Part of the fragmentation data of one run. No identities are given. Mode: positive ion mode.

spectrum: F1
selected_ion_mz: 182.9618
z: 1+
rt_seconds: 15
ions:
  84.9598: 5
  105.0032: 4
  116.9882: 8
  123.0915: 3
  134.9988: 87
  144.9830: 6
  153.0095: 64
  162.9939: 100
  172.9778: 14

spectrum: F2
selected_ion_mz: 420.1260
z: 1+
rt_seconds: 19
ions:
  70.0653: 7
  84.0809: 10
  85.0284: 4
  110.0713: 7
  129.1022: 12
  164.0487: 5
  224.9374: 4
  339.9425: 4
  378.2575: 4
  420.1235: 100

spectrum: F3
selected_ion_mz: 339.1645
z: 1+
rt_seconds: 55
ions:
  70.0656: 8
  72.0812: 11
  84.0447: 9
  84.0810: 15
  86.0965: 9
  120.0804: 8
  129.1021: 12
  261.0869: 7
  322.1394: 10
  339.1635: 100

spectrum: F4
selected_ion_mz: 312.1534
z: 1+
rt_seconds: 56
ions:
  70.0655: 14
  72.0811: 6
  81.0906: 5
  84.0810: 15
  86.0966: 11
  116.0706: 7
  120.0812: 6
  282.1433: 8
  312.1524: 100

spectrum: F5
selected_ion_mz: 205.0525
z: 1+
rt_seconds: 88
ions:
  84.9599: 9
  120.0807: 7
  149.0602: 12
  177.0552: 10
  188.0710: 6
  205.0525: 100

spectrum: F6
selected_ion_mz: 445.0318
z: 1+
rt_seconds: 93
ions:
  70.0654: 4
  134.0598: 50
  178.0505: 8
  205.9902: 10
  224.0007: 12
  267.9904: 20
  383.0323: 100
  401.0435: 13
  427.0218: 26
  445.0321: 48

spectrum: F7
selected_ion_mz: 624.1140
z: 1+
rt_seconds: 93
ions:
  208.0280: 74
  226.0391: 56
  252.0182: 17
  270.0279: 62
  341.0804: 23
  367.0630: 11
  385.0705: 100
  403.0802: 15
  429.0603: 42
  447.0692: 29

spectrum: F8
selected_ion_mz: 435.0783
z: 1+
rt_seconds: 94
ions:
  134.0602: 5
  178.0497: 40
  238.0649: 5
  240.0240: 7
  345.1046: 19
  347.0848: 7
  363.1123: 6
  371.0833: 10
  389.0928: 24
  415.0717: 100

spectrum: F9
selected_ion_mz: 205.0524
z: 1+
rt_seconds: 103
ions:
  60.0453: 5
  90.9958: 5
  108.0445: 6
  126.0683: 6
  133.0650: 15
  149.0602: 6
  161.0599: 29
  177.0554: 9
  187.0396: 6
  205.0525: 100

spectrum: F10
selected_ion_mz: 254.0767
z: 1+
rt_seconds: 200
ions:
  91.0542: 5
  99.0034: 5
  105.0699: 15
  107.0856: 5
  133.0653: 5
  187.0709: 4
  194.0816: 9
  231.0610: 100
  249.0707: 4
  254.0772: 50

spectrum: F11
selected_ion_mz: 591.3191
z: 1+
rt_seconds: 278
ions:
  84.0229: 5
  180.1019: 54
  299.1387: 100
  343.1652: 62
  510.7432: 7

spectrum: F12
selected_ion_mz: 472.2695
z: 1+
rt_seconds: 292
ions:
  79.0381: 5
  84.0810: 9
  235.9086: 5
  413.2363: 35
  429.1956: 12
  431.1981: 6
  431.2491: 58
  449.2575: 100
  467.2683: 17
  472.2638: 30

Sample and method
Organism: Homo sapiens
Acquired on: Q Exactive
Sample: time: day 0 of diet; clinical group: rheumatoid arthritis; treatment: Rox diet; material: feces
Data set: Pilot Data - Human Rheumatoid arthritis
Repository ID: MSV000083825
